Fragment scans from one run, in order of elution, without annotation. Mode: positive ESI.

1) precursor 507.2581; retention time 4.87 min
strong (>30%): 261.1097 262.1138
medium (5-30%): 211.1067 263.1566 269.1399 291.1197 349.1570 505.2656
weak (<5%): 98.0399 160.9846 187.1168 191.0724 195.1705 205.0766 209.1493 217.1092 219.1002 227.1270 247.0921 263.1329 270.1169 297.2013 309.1689 311.0536 312.1185 317.1830 319.0716 321.1744 505.3374

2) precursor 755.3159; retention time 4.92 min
strong (>30%): 755.3055
medium (5-30%): 167.0837 253.1577 313.1783 337.1053 635.2488 695.2867 696.2925
weak (<5%): 91.0541 105.0710 169.1000 171.1126 173.0760 195.1163 203.1089 205.1120 236.1384 249.1204 305.1447 371.1972 396.1958 441.2323 455.1754 455.2090 507.1999 515.2368 516.2404 575.2383 635.2954 636.2314 636.2759 696.2332 697.2786 751.4052 753.3859 753.4774

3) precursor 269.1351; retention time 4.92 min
strong (>30%): 269.1358
medium (5-30%): 95.0320 95.0448 99.0803 105.0301 127.1123 141.0893 155.1164 163.0732 165.1682 180.1253 183.1332 213.0780 249.1622 251.0971 251.1317 251.1772 259.0108 267.1242 267.1676
weak (<5%): 250.1535

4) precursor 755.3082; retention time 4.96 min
strong (>30%): 755.3068
medium (5-30%): 455.2035 515.2271 635.2785 695.2953 696.2916
weak (<5%): 95.0464 127.1131 167.0829 171.0828 173.0968 175.1062 195.1239 205.1001 214.0979 221.1099 236.1190 238.1583 253.1468 254.1570 255.1596 259.1393 271.1702 311.1874 313.1740 314.1755 315.2045 351.2068 375.2170 575.2550 576.2474 635.1846 636.2832 696.1939 697.2408 698.2908

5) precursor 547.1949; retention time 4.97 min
strong (>30%): 337.1027 338.1089
medium (5-30%): 233.0774 337.0210 395.1136 545.3167
weak (<5%): 233.1391 261.0974 339.0956 339.1288 381.1290

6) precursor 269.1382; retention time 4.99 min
strong (>30%): 269.1386
medium (5-30%): 95.0865 151.1117 165.1189 167.0696 191.0223 191.1529 209.0629 235.1744 237.0804 251.1455 251.1687 261.0243 264.9962 267.0148 267.1134 267.1532

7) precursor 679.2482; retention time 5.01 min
strong (>30%): 337.1066 365.1357
medium (5-30%): 338.1033 366.1426 367.1360

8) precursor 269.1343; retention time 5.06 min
strong (>30%): 95.0886 97.0599 109.1022 115.0365 160.0210 211.0950 233.1992 239.1294 245.0547 251.1270 251.1969 253.1932 267.1105 267.1629
medium (5-30%): 233.1509 263.0651

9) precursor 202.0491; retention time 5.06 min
strong (>30%): 202.0491
medium (5-30%): 117.0925 155.0769 160.0809 178.1494 184.1259 185.1618 191.0703 197.0278
weak (<5%): 159.1039

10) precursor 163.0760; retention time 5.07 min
strong (>30%): 105.0354 163.0731

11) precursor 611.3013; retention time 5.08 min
strong (>30%): 163.0789 365.1455 609.2736 611.2960
medium (5-30%): 117.0892 119.0910 133.0927 186.1367 199.1261 201.0943 217.0421 227.1203 227.1720 233.0687 236.1956 243.1477 245.0481 261.1135 264.1694 267.1644 268.2129 300.1577 307.2103 309.2066 316.1167 321.1880 365.0544 369.0752 371.1910 395.1306 415.2547 437.1900 539.3020 591.3344 597.3217 609.3323

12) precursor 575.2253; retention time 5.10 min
strong (>30%): 261.1055 337.1063 365.1307
medium (5-30%): 262.1096 337.0039 338.1055 339.1180 366.1407 369.0916 573.2703
weak (<5%): 153.0933 227.1289 245.1332 262.2228 295.2283 337.0377 371.2179 573.3144

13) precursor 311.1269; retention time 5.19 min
strong (>30%): 93.0679 95.0877 99.0431 99.0699 106.9917 121.0631 142.9441 151.0820 165.0890 170.0623 173.0735 183.1064 191.0813 195.1100 199.0732 205.1263 221.0835 241.1604 257.0299 264.2737 275.1322 275.1994 276.1441 289.1594 291.2007 293.2149 295.1852 296.1632 309.1962 309.2425
medium (5-30%): 263.1937 291.1597 292.1007 295.1603

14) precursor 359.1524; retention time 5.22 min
strong (>30%): 163.0768
medium (5-30%): 105.0351 164.0788 179.0468 179.0737 180.0695 189.1117 323.2025 323.2633 357.2278
weak (<5%): 113.0981 231.0896 295.2279 315.1677 341.2457

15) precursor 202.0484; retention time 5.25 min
strong (>30%): 202.0488
medium (5-30%): 87.0328 122.0162 159.0750 183.1016 183.1631

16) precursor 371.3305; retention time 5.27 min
strong (>30%): 268.2614
medium (5-30%): 85.0610 95.0802 101.0592 109.0622 125.1001 135.0461 149.0664 163.0896 179.9784 195.1316 197.1215 205.2002 208.0676 211.0939 239.0603 240.1298 249.1810 253.1265 268.2325 269.1467 269.2287 269.2675 270.2737 275.1744 291.1948 318.2739 325.0456 327.0895 333.2080 335.1833 335.2299 354.2888 355.0817 369.2329 369.2660

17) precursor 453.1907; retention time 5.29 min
strong (>30%): 453.1931
medium (5-30%): 95.0835 105.0372 111.0836 113.1367 114.0223 135.1037 175.0911 183.1049 187.1167 195.1293 205.1271 206.1122 207.1265 211.2173 253.1434 261.0762 267.1151 275.1712 275.1992 295.2339 318.0243 341.1126 341.2191 367.2150 369.0676 369.2393 395.2355 405.2827 419.3182 433.2386 437.3151 450.2829 451.1985 451.2609 451.3152

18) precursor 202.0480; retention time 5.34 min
strong (>30%): 202.0487
medium (5-30%): 89.0075 155.0792 159.0841 165.0857 175.0610
weak (<5%): 134.9753

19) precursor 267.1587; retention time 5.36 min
strong (>30%): 267.1557
medium (5-30%): 127.1053 149.0950 177.0938 181.1525 189.1593 207.1393 241.1966 243.1004 250.9567 251.1937 265.1758
weak (<5%): 249.9898 264.7997

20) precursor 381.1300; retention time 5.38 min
strong (>30%): 379.1128 381.1253
medium (5-30%): 109.1006 149.0592 167.0362 193.1096 363.2338 379.0609 379.2112
weak (<5%): 107.0584 161.0982 209.0986 321.1408 324.1732 359.2064

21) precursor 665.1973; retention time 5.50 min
strong (>30%): 337.1040 338.1009
medium (5-30%): 109.0629 149.0881 163.0725 163.1448 167.0864 192.0772 195.0863 201.0897 201.1164 286.2865 323.0950 334.1310 338.0437 339.0765 339.1133 349.1951 350.6633 351.1029 351.2024 353.0810 353.1944 372.1774 373.0839 373.2238 390.0377 392.2140 400.0872 417.2284 523.3461 613.1993 661.4034 662.3167 663.2651 663.3414

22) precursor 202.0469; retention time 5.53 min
strong (>30%): 202.0499
medium (5-30%): 116.0317

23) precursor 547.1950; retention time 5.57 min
strong (>30%): 337.1070
medium (5-30%): 193.1244 233.0739 338.1088 339.2456 545.3085
weak (<5%): 337.2365 509.3520

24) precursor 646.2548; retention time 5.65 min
strong (>30%): 149.0596 315.1251 337.1029
medium (5-30%): 149.0315 150.0452 241.0911 252.2040 261.1078 297.2508 315.2617 329.1564 331.1700 332.1335 333.1432 333.2037 334.2032 335.1145 335.2126 337.1895 337.2372 338.1081 365.1374 384.2466 406.1518
weak (<5%): 125.0593 165.0891 285.9521 329.1412 338.1921 397.2276 455.0062

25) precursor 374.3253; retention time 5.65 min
strong (>30%): 149.0565 255.2335
medium (5-30%): 111.1121 112.0697 160.0408 173.1222 177.1627 189.1131 215.0625 219.0784 229.0770 239.1557 247.1244 255.1895 256.1832 256.2359 262.0877 263.1877 299.1870 319.1442 331.0807 338.2453 355.2439 357.1429 357.2386

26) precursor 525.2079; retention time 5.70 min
strong (>30%): 525.2103
medium (5-30%): 109.0672 121.0876 153.0353 161.1379 171.0953 173.1156 180.9927 182.0878 193.0409 205.1196 213.1022 221.1580 227.1391 253.1201 261.1037 267.1702 279.2307 287.0905 291.1567 293.1805 295.2011 305.0407 305.1170 306.1115 327.1888 373.1426 397.1846 409.1198 410.1323 419.3082 427.2705 443.3209 483.2946 507.2987 510.3218

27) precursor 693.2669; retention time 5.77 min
strong (>30%): 337.1071 351.1198 365.1381
medium (5-30%): 210.1042 227.1375 256.1079 297.2435 309.2063 338.1083 352.1291 363.1684 366.1194 366.1490 377.1971 377.2235 379.2244 691.3441
weak (<5%): 89.0583 169.0951 222.1448 267.1544 299.1565 337.0242 367.1363 399.1328 400.1347 410.2105 487.2934 491.2901 513.1984 571.2618

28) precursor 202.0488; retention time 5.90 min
strong (>30%): 202.0481
medium (5-30%): 123.0788 159.9702

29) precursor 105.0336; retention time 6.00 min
strong (>30%): 105.0337

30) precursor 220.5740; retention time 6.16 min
strong (>30%): 105.0322 163.0777
medium (5-30%): 105.0049 160.9993 163.0293 164.0825 215.0376 218.0668

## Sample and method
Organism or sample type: Homo sapiens
MS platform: maXis
Study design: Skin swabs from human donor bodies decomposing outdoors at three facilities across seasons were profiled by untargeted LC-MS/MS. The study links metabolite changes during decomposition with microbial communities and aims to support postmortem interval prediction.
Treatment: decomposition of donor body outdoors
Extract: 80% methanol
Method: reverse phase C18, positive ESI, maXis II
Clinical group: deceased
Material: skin swab
Title: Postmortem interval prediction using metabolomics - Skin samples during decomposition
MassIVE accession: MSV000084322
